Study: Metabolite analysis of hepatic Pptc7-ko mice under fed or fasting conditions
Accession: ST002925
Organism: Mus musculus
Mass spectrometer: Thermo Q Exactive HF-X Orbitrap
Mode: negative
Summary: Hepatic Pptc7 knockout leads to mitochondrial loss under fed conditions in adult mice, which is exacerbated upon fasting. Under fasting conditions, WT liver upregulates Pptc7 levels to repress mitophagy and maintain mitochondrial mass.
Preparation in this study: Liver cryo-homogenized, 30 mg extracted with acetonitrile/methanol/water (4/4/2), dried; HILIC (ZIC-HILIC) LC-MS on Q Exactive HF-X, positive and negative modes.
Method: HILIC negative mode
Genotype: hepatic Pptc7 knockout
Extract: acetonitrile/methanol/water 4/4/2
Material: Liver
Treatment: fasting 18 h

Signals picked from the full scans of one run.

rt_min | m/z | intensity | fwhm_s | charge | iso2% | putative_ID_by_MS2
2.36 | 314.9280 | 1.0e7 | 27 | - | - |
2.39 | 135.0497 | 7.4e6 | 23 | - | - |
2.41 | 326.1107 | 6.0e7 | 23 | 1 | - |
2.52 | 329.0853 | 1.8e7 | 15 | 1 | - |
2.53 | 302.0663 | 1.3e7 | 11 | 1 | 31 |
2.58 | 122.9749 | 1.6e7 | 67 | - | - | C2H3O4S-
2.66 | 117.0548 | 6.0e7 | 28 | - | - | C5H9O3-
2.76 | 163.0176 | 1.0e7 | 20 | 1 | 4 | C4H7N2O3S-
2.76 | 136.0066 | 5.7e6 | 21 | 1 | - |
2.83 | 75.0078 | 2.1e7 | 26 | 1 | 1 |
2.84 | 103.0028 | 1.8e7 | 26 | 1 | 1 |
2.96 | 512.2693 | 2.6e7 | 29 | 1 | - |
3.05 | 254.9817 | 1.3e7 | 20 | 1 | - | C6H7O9S-
3.06 | 347.0734 | 1.2e7 | 12 | 1 | 2 |
3.21 | 135.0304 | 1.5e8 | 22 | 1 | - |
3.24 | 379.1010 | 1.0e7 | 12 | 1 | 3 |
3.31 | 306.0581 | 4.0e7 | 24 | - | - |
3.31 | 208.0282 | 6.7e6 | 29 | - | - |
3.32 | 243.0622 | 1.0e8 | 21 | 1 | 1 |
3.32 | 325.0655 | 9.3e6 | 19 | 1 | - |
3.32 | 303.0836 | 7.9e6 | 20 | - | - |
3.32 | 381.0066 | 6.8e6 | 15 | - | - |
3.35 | 110.0238 | 6.1e6 | 21 | 1 | 3 |
3.43 | 87.0078 | 2.2e7 | 33 | - | - |
3.51 | 140.9857 | 5.2e6 | 4 | - | - |
3.59 | 115.0392 | 5.4e6 | 33 | 1 | - | C5H7O3-
3.68 | 140.9857 | 1.5e7 | 17 | 1 | 5 |
4.07 | 151.0255 | 1.8e8 | 26 | 1 | - |
4.07 | 325.0418 | 7.6e6 | 21 | 1 | - |
4.19 | 172.0973 | 9.0e6 | 62 | 1 | - |
4.37 | 94.9798 | 8.0e6 | 32 | - | - |
4.38 | 514.2849 | 3.1e7 | 76 | 1 | 4 |
4.38 | 329.1907 | 1.7e7 | 57 | 1 | - |
4.51 | 229.0692 | 1.2e7 | 44 | - | - |
4.57 | 188.0171 | 9.9e6 | 63 | - | - |
4.67 | 103.0392 | 2.3e8 | 66 | 1 | - | C4H7O3-
4.75 | 185.0426 | 9.9e6 | 66 | - | - | C6H10NaO5-
4.80 | 173.0085 | 6.3e6 | 69 | - | - |
4.81 | 80.9158 | 8.9e7 | 21 | - | - |
4.81 | 78.9179 | 7.8e7 | 21 | - | - |
4.81 | 270.9460 | 1.3e7 | 20 | 1 | 97 |
4.81 | 295.0671 | 5.7e6 | 45 | 1 | - |
5.25 | 166.0173 | 2.3e8 | 42 | 1 | 5 | C4H8NO4S-
5.30 | 223.0821 | 2.0e7 | 21 | - | - | C8H15O7-
6.19 | 514.2849 | 2.8e7 | 61 | 1 | 4 |
6.46 | 766.5403 | 1.3e7 | 17 | 1 | 12 |
6.46 | 764.5215 | 6.7e6 | 18 | 1 | - |
6.54 | 762.5094 | 2.8e7 | 12 | 1 | - | PE 38:6, C43H74NO8P [M-H]-
6.59 | 738.5092 | 8.9e6 | 13 | 1 | - | PE 36:4, C41H74NO8P [M-H]-
6.67 | 310.9023 | 2.1e7 | 95 | - | - |
6.78 | 178.0174 | 9.2e6 | 26 | - | - | C5H8NO4S-
6.83 | 714.5091 | 8.5e6 | 9 | 1 | 12 | PE 34:2, C39H74NO8P [M-H]-
6.86 | 234.9215 | 5.2e6 | 96 | - | - |
6.87 | 292.8918 | 1.9e7 | 95 | - | - |
6.87 | 292.9460 | 7.3e6 | 96 | - | - |
6.87 | 370.8689 | 5.4e6 | 90 | - | - |
6.88 | 233.9241 | 7.8e6 | 93 | - | - |
6.90 | 155.0010 | 5.6e7 | 337 | - | - |
6.90 | 143.9907 | 9.8e6 | 151 | - | - |
7.00 | 172.9574 | 4.5e7 | 41 | - | - |
7.00 | 154.9467 | 8.8e6 | 39 | - | - |
7.00 | 232.9789 | 6.9e6 | 39 | - | - |
7.03 | 885.5516 | 5.5e7 | 4 | 1 | 16 |
7.03 | 866.5885 | 5.6e6 | 7 | 1 | - |
7.06 | 864.5777 | 2.1e7 | 6 | 1 | - | C47H82NO8P [M+HCOO]-
7.07 | 840.5776 | 1.9e7 | 6 | 1 | - |
7.08 | 857.5200 | 6.9e6 | 4 | 1 | - |
7.09 | 842.5910 | 9.1e6 | 7 | 1 | - |
7.09 | 844.6080 | 7.2e6 | 5 | 1 | 18 |
7.12 | 816.5782 | 6.5e7 | 6 | 1 | 25 | C42H80NO8P [M+CH3COO]-
7.12 | 742.5406 | 7.6e6 | 6 | 1 | 22 |
7.16 | 267.0737 | 4.7e7 | 6 | 1 | 1 |
7.17 | 254.0154 | 3.5e7 | 16 | 1 | - |
7.17 | 310.9023 | 5.8e6 | 6 | - | - |
7.17 | 349.0768 | 5.6e6 | 5 | 1 | 2 |
7.30 | 156.9901 | 8.7e6 | 50 | - | - |
7.30 | 223.0198 | 6.9e6 | 27 | - | - |
7.37 | 864.5775 | 1.6e7 | 3 | 1 | 22 | C47H82NO8P [M+HCOO]-
7.37 | 152.0015 | 1.2e7 | 7 | 1 | 5 | C3H6NO4S-
7.38 | 840.5773 | 1.5e7 | 3 | 1 | - |
7.38 | 201.0251 | 1.2e7 | 31 | 1 | 2 |
7.38 | 235.9736 | 1.1e7 | 17 | 1 | - |
7.43 | 124.9905 | 4.7e7 | 6 | 1 | 5 |
7.44 | 816.5779 | 3.4e7 | 3 | 1 | 21 | C42H80NO8P [M+CH3COO]-
7.44 | 144.0658 | 1.1e7 | 9 | 1 | - | C6H10NO3-
7.48 | 254.0154 | 1.7e7 | 7 | 1 | - |
7.48 | 253.0314 | 5.2e6 | 10 | 1 | 2 |
7.49 | 141.0162 | 1.5e8 | 51 | 1 | - |
7.49 | 146.9652 | 9.0e7 | 51 | 1 | 1 |
7.49 | 217.0028 | 2.2e7 | 45 | 1 | 1 | C4H9O8S-
7.49 | 236.0047 | 1.5e7 | 10 | 1 | - |
7.64 | 103.1060 | 7.9e6 | 7 | 1 | - |
7.65 | 188.0171 | 1.5e7 | 10 | 1 | - |
7.67 | 229.0692 | 4.7e7 | 6 | 1 | 1 | C8H14NaO6-
7.67 | 185.0426 | 4.6e7 | 9 | 1 | 1 |
7.68 | 103.0392 | 8.4e8 | 7 | 1 | 1 | C4H7O3-
7.76 | 281.2487 | 2.2e7 | 3 | 1 | - |
7.77 | 279.2331 | 2.3e7 | 3 | 1 | - |
7.78 | 173.0085 | 7.2e6 | 17 | 1 | - | C6H5O6-
7.80 | 255.2330 | 2.5e7 | 4 | 1 | 2 |
7.80 | 174.0014 | 1.8e7 | 8 | - | - |
7.80 | 253.2173 | 7.4e6 | 3 | 1 | - |
7.81 | 89.0235 | 7.0e8 | 5 | 1 | 1 |
7.81 | 221.0121 | 2.9e7 | 4 | 1 | 4 |
7.81 | 171.0269 | 2.6e7 | 6 | 1 | 1 |
7.81 | 201.0376 | 2.3e7 | 4 | 1 | 1 |
7.85 | 227.2014 | 7.2e6 | 3 | 1 | - |
7.88 | 452.2786 | 5.3e6 | 3 | 1 | 4 | LPE 16:0, C21H44NO7P [M-H]-
7.89 | 157.0360 | 3.2e7 | 6 | 1 | - |
7.92 | 554.3469 | 1.5e7 | 4 | 1 | 5 |
7.96 | 190.8589 | 1.1e7 | 2 | - | - |
7.96 | 192.8560 | 7.2e6 | 2 | - | - |
7.96 | 170.9963 | 5.4e6 | 4 | 1 | 4 | C3H7O6S-
7.97 | 163.8396 | 1.7e7 | 5 | - | - |
7.97 | 255.8222 | 1.2e7 | 2 | - | - |
7.97 | 257.8192 | 1.0e7 | 2 | - | - |
7.98 | 209.9488 | 3.5e8 | 3 | 1 | 14 |
7.98 | 197.8076 | 1.1e7 | 4 | 1 | 45 |
7.98 | 195.8105 | 8.3e6 | 4 | - | - |
7.98 | 182.9296 | 1.5e8 | 2 | 1 | 47 |
7.98 | 226.9962 | 4.6e7 | 4 | 1 | 33 |
7.98 | 155.9105 | 3.4e7 | 3 | - | - |
7.98 | 134.8939 | 2.7e7 | 4 | - | - |
7.98 | 157.9076 | 2.6e7 | 3 | - | - |
7.98 | 136.8909 | 8.4e6 | 4 | - | - |
7.98 | 159.9048 | 6.6e6 | 3 | - | - |
7.98 | 186.9242 | 6.5e6 | 2 | - | - |
7.99 | 160.8414 | 2.0e7 | 5 | - | - |
7.99 | 162.8384 | 1.9e7 | 4 | - | - |
8.05 | 94.9241 | 1.2e7 | 7 | - | - |
8.06 | 128.0345 | 2.8e7 | 4 | 1 | 1 | C5H6NO3-
8.06 | 92.9271 | 1.7e7 | 7 | - | - |
8.06 | 134.8645 | 9.8e6 | 6 | - | - |
8.06 | 142.0502 | 8.9e6 | 4 | 1 | - |
8.06 | 156.9115 | 5.7e6 | 8 | - | - |
8.07 | 208.9343 | 3.1e7 | 6 | - | - |
8.07 | 210.9313 | 1.3e7 | 6 | - | - |
8.07 | 132.8671 | 1.1e7 | 8 | - | - |
8.09 | 218.1031 | 6.1e7 | 3 | 1 | 1 | pantothenic acid, C9H17NO5 [M-H]-
8.09 | 209.9487 | 5.6e7 | 2 | 1 | 13 |
8.09 | 182.9296 | 4.2e7 | 2 | 1 | 47 |
8.09 | 134.8938 | 3.4e7 | 3 | - | - |
8.09 | 165.8367 | 1.8e7 | 3 | - | - |
8.09 | 136.8909 | 1.0e7 | 3 | - | - |
8.09 | 130.9565 | 7.7e6 | 8 | - | - |
8.09 | 116.9716 | 7.0e6 | 9 | 1 | 32 |
8.09 | 112.9871 | 5.9e6 | 3 | 1 | - |
8.09 | 254.0801 | 5.5e6 | 2 | 1 | 33 |
8.10 | 226.9962 | 8.2e7 | 3 | 1 | 34 |
8.10 | 142.9978 | 3.2e7 | 8 | 1 | 1 | C5H3O5-
8.10 | 208.9855 | 1.7e7 | 6 | 1 | 34 | C6H6ClO6-
8.10 | 197.8076 | 1.4e7 | 3 | 1 | 51 |
8.10 | 82.9532 | 1.4e7 | 3 | - | - |
8.10 | 195.8105 | 1.1e7 | 3 | 1 | - |
8.10 | 99.0078 | 6.7e6 | 3 | 1 | - |
8.10 | 582.3785 | 5.8e6 | 3 | 1 | 7 |
8.10 | 111.0079 | 5.4e6 | 3 | 1 | - |
8.10 | 129.0185 | 5.3e6 | 4 | 1 | - |
8.11 | 257.8192 | 8.2e6 | 3 | - | - |
8.11 | 255.8222 | 7.8e6 | 3 | - | - |
8.12 | 578.3471 | 1.7e7 | 3 | 1 | - |
8.14 | 554.3471 | 4.4e7 | 3 | 1 | 5 |
8.14 | 480.3099 | 1.5e7 | 3 | 1 | 4 |
8.15 | 254.0154 | 2.0e7 | 31 | 1 | 2 |
8.15 | 201.1129 | 6.2e6 | 4 | 1 | - | C10H17O4-
8.16 | 236.0047 | 1.0e7 | 16 | 1 | 2 |
8.20 | 164.0710 | 4.1e7 | 7 | 1 | - | C9H11NO2 [M-H]-
8.20 | 189.0400 | 7.9e6 | 4 | 1 | - | C7H9O6-
8.37 | 212.0901 | 1.4e7 | 6 | 1 | 1 |
8.38 | 130.0866 | 2.7e8 | 5 | 1 | - |
8.53 | 203.0822 | 1.6e7 | 5 | 1 | - | Tryptophan, C11H12N2O2 [M-H]-
8.58 | 212.0901 | 8.0e6 | 5 | 1 | - |
8.73 | 146.9652 | 1.0e8 | 61 | - | - |
8.75 | 223.0198 | 5.3e6 | 68 | 1 | - |
8.86 | 148.0429 | 8.6e6 | 7 | 1 | 5 |
8.99 | 139.9839 | 7.7e6 | 5 | 1 | 9 | C2H6NO2S2-
9.05 | 116.0344 | 7.6e6 | 5 | 1 | - |
9.06 | 141.0162 | 1.7e8 | 99 | 1 | 1 |
9.08 | 156.9901 | 7.3e6 | 96 | - | - |
9.09 | 217.0028 | 4.5e7 | 60 | - | - |
9.09 | 201.0251 | 1.9e7 | 59 | - | - |
9.17 | 116.0345 | 6.2e6 | 5 | 1 | - |
9.22 | 176.0922 | 2.1e7 | 5 | 1 | 1 | C7H14NO4-
9.22 | 296.1351 | 6.5e6 | 3 | 1 | 2 |
9.22 | 239.0771 | 6.3e6 | 15 | - | - | C8H15O8-
9.23 | 116.0708 | 1.3e8 | 5 | 1 | - |
9.23 | 179.0555 | 1.2e7 | 15 | 1 | - |
9.24 | 113.0235 | 7.7e6 | 15 | - | - |
9.25 | 146.0451 | 2.6e7 | 4 | 1 | 1 |
9.27 | 215.0325 | 2.9e7 | 16 | - | - |
9.27 | 217.0294 | 9.5e6 | 16 | - | - |
9.29 | 242.0517 | 3.4e7 | 16 | 1 | 2 |
9.30 | 128.0345 | 1.3e7 | 5 | 1 | - | C5H6NO3-
9.33 | 119.0340 | 2.8e7 | 868 | - | - |
9.40 | 180.0660 | 1.9e7 | 5 | 1 | - | Tyrosine, C9H11NO3 [M-H]-
9.40 | 185.0215 | 1.9e7 | 3 | 1 | - | C4H10O6P-
9.46 | 187.0719 | 2.2e7 | 5 | 1 | - | Aceglutamide, C7H12N2O4 [M-H]-
9.49 | 238.0931 | 6.0e6 | 31 | - | - | C8H16NO7-
9.57 | 167.0204 | 1.4e7 | 5 | 1 | 1 | Uric acid, C5H4N4O3 [M-H]-
9.60 | 146.9652 | 6.9e7 | 24 | 1 | 1 |
9.77 | 254.0154 | 3.4e7 | 12 | 1 | 2 |
9.77 | 226.9962 | 6.0e6 | 28 | 1 | 33 |
9.78 | 114.0551 | 2.4e7 | 5 | 1 | - |
9.78 | 181.0282 | 1.4e7 | 4 | 1 | 5 |
9.78 | 236.0046 | 1.3e7 | 15 | 1 | - |
9.79 | 135.0291 | 5.3e7 | 6 | 1 | 1 |
9.81 | 514.6732 | 2.1e7 | 3 | 2 | - |
9.82 | 513.6654 | 1.7e7 | 3 | 2 | - |
9.82 | 501.6656 | 1.2e7 | 3 | 2 | - |
9.83 | 175.0242 | 4.6e8 | 6 | 1 | 1 |
9.83 | 87.0078 | 1.6e7 | 7 | 1 | - |
9.83 | 115.0028 | 9.6e6 | 7 | - | - | C4H3O4-
9.83 | 238.0203 | 9.3e6 | 6 | 1 | - |
9.84 | 102.0551 | 3.1e7 | 5 | 1 | - |
9.84 | 500.6577 | 1.0e7 | 3 | 2 | - |
9.89 | 166.0285 | 1.1e7 | 4 | 1 | 4 |
9.93 | 280.0287 | 1.0e7 | 8 | 1 | 2 |
9.96 | 357.0893 | 7.7e6 | 4 | 1 | 5 |
9.97 | 195.0506 | 2.7e8 | 6 | 1 | 1 |
9.97 | 134.8938 | 7.2e6 | 4 | - | - |
9.98 | 235.9534 | 1.3e7 | 10 | - | - |
9.98 | 116.9276 | 7.8e6 | 10 | - | - |
9.99 | 313.9311 | 9.2e6 | 10 | - | - |
10.01 | 172.9573 | 2.2e7 | 44 | - | - |
10.01 | 232.9245 | 7.9e6 | 14 | - | - |
10.01 | 94.9797 | 5.7e6 | 36 | - | - |
10.09 | 271.0041 | 1.2e7 | 7 | 1 | 8 |
10.12 | 124.0065 | 2.2e9 | 6 | 1 | 5 |
10.12 | 249.0219 | 2.0e8 | 5 | 1 | 9 |
10.12 | 125.0058 | 1.6e7 | 6 | - | - |
10.13 | 79.9564 | 7.5e7 | 6 | - | - |
10.13 | 499.0517 | 2.4e7 | 5 | 1 | 18 |
10.13 | 624.0665 | 7.6e6 | 6 | 1 | 28 |
10.13 | 125.0034 | 7.3e6 | 6 | - | - |
10.14 | 749.0814 | 6.4e6 | 6 | 1 | 25 |
10.15 | 330.1307 | 9.4e6 | 4 | 1 | - |
10.15 | 452.1381 | 6.5e6 | 3 | 1 | 8 |
10.17 | 348.0872 | 4.5e7 | 3 | 1 | 4 |
10.19 | 134.8938 | 1.0e7 | 5 | - | - |
10.19 | 286.0603 | 1.6e8 | 5 | 1 | 5 |
10.19 | 572.0808 | 4.8e7 | 3 | 1 | 4 |
10.20 | 166.0172 | 3.8e7 | 5 | 1 | 4 | C4H8NO4S-
10.21 | 116.9276 | 8.0e6 | 24 | - | - |
10.22 | 383.1145 | 1.0e7 | 5 | 1 | - | S-adenosylhomocysteine, C14H20N6O5S [M-H]-
10.26 | 146.9652 | 2.5e7 | 4 | - | - |
10.28 | 130.0501 | 1.3e7 | 5 | 1 | - |
10.28 | 217.0027 | 5.6e6 | 26 | 1 | - |
10.29 | 348.0873 | 8.2e6 | 4 | 1 | 4 |
10.31 | 161.0448 | 5.3e7 | 6 | 1 | 1 | Meglutol, C6H10O5 [M-H]-
10.31 | 664.1185 | 2.0e7 | 4 | 1 | 5 |
10.31 | 175.0242 | 7.8e6 | 5 | 1 | 2 |
10.32 | 159.0292 | 2.1e7 | 5 | 1 | - |
10.32 | 224.0232 | 1.4e7 | 3 | 1 | 4 |
10.33 | 118.0501 | 5.4e7 | 5 | 1 | 1 |
10.33 | 136.0066 | 5.9e6 | 5 | - | - |
10.34 | 235.9534 | 1.8e7 | 21 | - | - |
10.38 | 102.0551 | 8.2e6 | 6 | 1 | - |
10.39 | 146.9652 | 3.4e7 | 6 | - | - |
10.39 | 313.9312 | 1.4e7 | 15 | - | - |
10.42 | 232.9245 | 1.1e7 | 21 | - | - |
10.43 | 286.0603 | 1.7e7 | 6 | 1 | 4 | C8H16NO8S-
10.47 | 88.0394 | 5.5e7 | 9 | - | - |
10.47 | 130.0613 | 2.6e7 | 4 | 1 | 1 | C4H8N3O2-
10.47 | 145.0134 | 1.5e7 | 5 | 1 | - | C5H5O5-
10.47 | 101.0235 | 6.7e6 | 6 | 1 | - |
10.48 | 246.0982 | 1.9e7 | 4 | 1 | 1 | C10H16NO6-
10.49 | 202.0716 | 3.9e7 | 4 | 1 | 1 | C8H12NO5-
10.50 | 135.0291 | 4.3e7 | 5 | 1 | 1 |
10.50 | 207.0142 | 8.4e6 | 4 | 1 | - | C6H7O8-
10.52 | 194.9053 | 1.2e7 | 6 | - | - |
10.53 | 287.9818 | 7.5e6 | 4 | 1 | - |
10.53 | 382.0750 | 7.0e6 | 4 | 1 | 10 |
10.54 | 99.0078 | 5.6e6 | 2 | - | - |
10.56 | 188.0559 | 4.3e8 | 4 | 1 | 1 | N-acetyl-dl-glutamic acid, C7H11NO5 [M-H]-
10.56 | 128.0344 | 2.0e7 | 4 | 1 | - | C5H6NO3-
10.56 | 144.0658 | 1.7e7 | 4 | 1 | - |
10.56 | 170.0453 | 6.7e6 | 4 | 1 | - |
10.57 | 403.5557 | 1.2e7 | 3 | 2 | - |
10.59 | 161.0448 | 1.3e8 | 4 | 1 | 1 | C6H9O5-
10.59 | 125.0170 | 4.8e7 | 5 | 1 | 4 |
10.59 | 228.0809 | 8.5e6 | 5 | 1 | 4 |
10.59 | 98.0060 | 8.5e6 | 5 | - | - |
10.60 | 117.0184 | 3.3e8 | 6 | 1 | 1 | C4H5O4-
10.60 | 174.0401 | 2.4e7 | 4 | 1 | - |
10.60 | 73.0285 | 2.0e7 | 6 | 1 | - |
10.60 | 99.0078 | 7.2e6 | 4 | 1 | - |
10.61 | 179.0555 | 2.5e7 | 5 | 1 | 1 |
10.61 | 193.0348 | 2.4e7 | 7 | 1 | - | C6H9O7-
10.61 | 239.0771 | 1.7e7 | 5 | 1 | 1 |
10.62 | 108.0115 | 5.0e7 | 5 | 1 | 5 |
10.63 | 288.1203 | 2.2e8 | 5 | 1 | 1 |
10.63 | 558.0650 | 5.4e7 | 3 | 1 | 5 | C15H22N5O14P2-
10.64 | 147.0291 | 1.7e8 | 4 | 1 | 1 | C5H7O5-
10.64 | 135.0291 | 1.2e8 | 4 | 1 | 1 |
10.64 | 194.9054 | 1.5e7 | 3 | - | - |
10.64 | 82.9532 | 1.4e7 | 13 | - | - |
10.64 | 207.0142 | 7.7e6 | 4 | 1 | - |
10.65 | 129.0185 | 2.3e7 | 4 | 1 | - | C5H5O4-
10.65 | 173.0085 | 1.0e7 | 4 | 1 | - |
10.65 | 152.9856 | 6.2e6 | 4 | 1 | - |
10.65 | 103.0391 | 5.6e6 | 5 | 1 | - |
10.65 | 606.0753 | 1.7e8 | 3 | 1 | 5 |
10.65 | 302.5337 | 5.3e7 | 3 | 2 | - |
10.66 | 145.0500 | 8.2e6 | 4 | 1 | - |
10.66 | 138.9699 | 6.2e6 | 3 | - | - |
10.67 | 205.0714 | 6.3e6 | 4 | 1 | - |
10.70 | 156.0294 | 2.8e7 | 5 | 1 | - |
10.70 | 174.0401 | 1.9e7 | 5 | 1 | - | C6H8NO5-
10.70 | 112.0395 | 6.5e6 | 5 | 1 | - |
10.70 | 288.0662 | 5.4e6 | 5 | 1 | - |
10.71 | 306.0767 | 1.0e9 | 4 | 1 | 4 |
10.71 | 272.0890 | 3.0e7 | 5 | 1 | 2 | C10H14N3O6-
10.71 | 218.0667 | 2.2e7 | 4 | 1 | 1 | C8H12NO6-
10.71 | 328.0584 | 1.1e7 | 6 | 1 | 3 |
10.71 | 613.1605 | 7.5e6 | 4 | 1 | 13 |
10.72 | 145.0611 | 5.2e8 | 4 | 1 | 1 | Glutamine, C5H10N2O3 [M-H]-
10.72 | 382.5505 | 3.6e7 | 4 | 2 | - |
10.72 | 127.0504 | 2.4e7 | 4 | 1 | - | C5H7N2O2-
10.72 | 128.0345 | 1.7e7 | 5 | 1 | - |
10.72 | 766.1086 | 1.1e7 | 3 | 1 | 9 | C21H35N7O16P3S-
10.73 | 131.0341 | 4.0e7 | 4 | 1 | 1 | C5H7O4-
10.74 | 161.0448 | 7.3e7 | 4 | 1 | 1 | C6H9O5-
10.74 | 101.0235 | 7.8e6 | 5 | 1 | - | C4H5O3-
10.78 | 133.0134 | 6.4e8 | 6 | 1 | 1 | Malic acid, C4H6O5 [M-H]-
10.78 | 115.0028 | 4.2e7 | 6 | 1 | 1 | C4H3O4-
10.79 | 232.9245 | 9.8e6 | 5 | - | - |
10.81 | 133.1114 | 5.6e6 | 4 | 1 | - |
10.82 | 351.0571 | 2.3e7 | 2 | 1 | 3 | C12H15O12-
10.82 | 194.9054 | 9.1e6 | 9 | - | - |
10.84 | 131.0454 | 8.8e6 | 4 | 1 | - |
10.85 | 565.0485 | 1.6e8 | 4 | 1 | 5 | Uridine diphosphate glucose, C15H24N2O17P2 [M-H]-
10.85 | 74.0237 | 1.0e8 | 5 | 1 | - |
10.85 | 282.0203 | 8.1e6 | 4 | 2 | - |
10.85 | 587.0303 | 6.2e6 | 4 | 1 | - |
10.86 | 234.0618 | 2.2e7 | 4 | 1 | 1 | C8H12NO7-
10.87 | 146.0451 | 6.3e8 | 5 | 1 | 1 | C5H9NO4 [M-H]-
10.87 | 102.0551 | 5.0e7 | 5 | 1 | 1 |
10.87 | 128.0345 | 4.6e7 | 6 | 1 | 1 | C5H6NO3-
10.87 | 268.0497 | 6.6e6 | 3 | 1 | - |
10.88 | 104.0344 | 4.2e7 | 5 | 1 | 1 |
10.88 | 177.0398 | 2.4e7 | 4 | 1 | 1 | C6H9O6-
10.90 | 132.0294 | 8.9e7 | 4 | 1 | 1 | C4H7NO4 [M-H]-
10.90 | 88.0394 | 1.0e7 | 5 | 1 | - |
10.91 | 540.0543 | 5.6e7 | 5 | 1 | 4 |
10.92 | 82.9531 | 1.2e7 | 9 | - | - |
10.93 | 662.1026 | 3.1e7 | 5 | 1 | 5 |
10.93 | 195.0505 | 7.8e6 | 13 | - | - |
10.96 | 346.0558 | 1.3e9 | 4 | 1 | 2 |
10.96 | 693.1196 | 5.6e7 | 3 | 1 | 5 | C20H27N10O14P2-
10.96 | 428.0587 | 7.3e6 | 5 | 1 | - |
10.97 | 332.0308 | 3.4e7 | 4 | 2 | - |
10.97 | 345.6369 | 6.5e6 | 3 | 1 | - |
10.97 | 346.4687 | 6.1e6 | 3 | 1 | - |
10.98 | 333.0592 | 1.0e7 | 5 | 1 | - | C9H18O11P-
10.99 | 424.0335 | 5.6e7 | 6 | 1 | 3 |
10.99 | 351.0978 | 9.2e6 | 4 | 1 | 4 |
10.99 | 406.0227 | 6.7e6 | 7 | 1 | - |
11.01 | 502.0109 | 8.0e6 | 3 | 1 | 8 |
11.02 | 297.0650 | 1.4e7 | 4 | - | - | C10H17O8S-
11.02 | 154.0615 | 1.3e7 | 10 | 1 | - | C6H9N3O2 [M-H]-
11.03 | 194.9054 | 4.2e7 | 4 | - | - |
11.03 | 310.9022 | 8.7e6 | 3 | - | - |
11.03 | 292.8916 | 7.0e6 | 3 | - | - |
11.03 | 154.9466 | 6.3e6 | 12 | - | - |
11.03 | 195.9053 | 6.3e6 | 4 | 1 | 5 |
11.04 | 232.9245 | 3.3e7 | 4 | - | - |
11.04 | 270.9254 | 1.1e7 | 4 | - | - |
11.04 | 292.9459 | 5.3e6 | 4 | - | - |
11.05 | 96.9592 | 4.4e8 | 4 | 1 | 5 |
11.05 | 174.9368 | 1.0e8 | 4 | - | - |
11.05 | 176.9330 | 7.1e6 | 4 | - | - |
11.05 | 175.9363 | 6.0e6 | 3 | - | - |
11.06 | 404.0508 | 6.9e6 | 4 | 1 | - |
11.06 | 252.9147 | 4.1e7 | 4 | - | - |
11.06 | 629.1355 | 1.0e7 | 4 | 1 | 6 |
11.06 | 194.9269 | 8.7e6 | 4 | - | - |
11.07 | 253.0387 | 1.4e7 | 3 | 1 | 4 | C8H13O7S-
11.09 | 298.0698 | 7.6e6 | 4 | 1 | - |
11.10 | 174.0877 | 3.0e7 | 5 | 1 | - |
11.10 | 131.0818 | 2.5e7 | 4 | 1 | - | C5H11N2O2-
11.10 | 175.0241 | 1.4e7 | 4 | 1 | - | C6H7O6-
11.10 | 182.0429 | 1.0e7 | 5 | 1 | - |
11.11 | 160.0608 | 7.4e8 | 5 | 1 | 1 |
11.11 | 142.0502 | 3.1e7 | 5 | 1 | 1 |
11.11 | 116.0708 | 2.9e7 | 5 | 1 | - | C5H10NO2-
11.11 | 88.0394 | 7.5e6 | 5 | - | - |
11.12 | 289.0679 | 1.3e7 | 4 | 1 | 2 |
11.14 | 112.9363 | 1.3e8 | 3 | - | - |
11.14 | 114.9321 | 1.1e7 | 3 | - | - |
11.16 | 323.0287 | 5.4e8 | 4 | 1 | 2 |
11.16 | 401.0061 | 1.8e8 | 3 | 1 | 2 |
11.16 | 647.0654 | 3.7e7 | 3 | 1 | 5 |
11.16 | 382.9956 | 2.0e7 | 3 | 1 | 2 |
11.16 | 478.9836 | 1.9e7 | 3 | 1 | 8 |
11.16 | 422.9542 | 1.5e7 | 3 | 1 | 5 |
11.16 | 707.0324 | 1.1e7 | 2 | 1 | - |
11.17 | 435.0213 | 6.4e6 | 3 | 1 | - |
11.18 | 494.9883 | 1.3e7 | 3 | 1 | - |
11.19 | 110.9844 | 4.2e7 | 4 | 1 | - |
11.19 | 78.9581 | 3.1e7 | 4 | - | - |
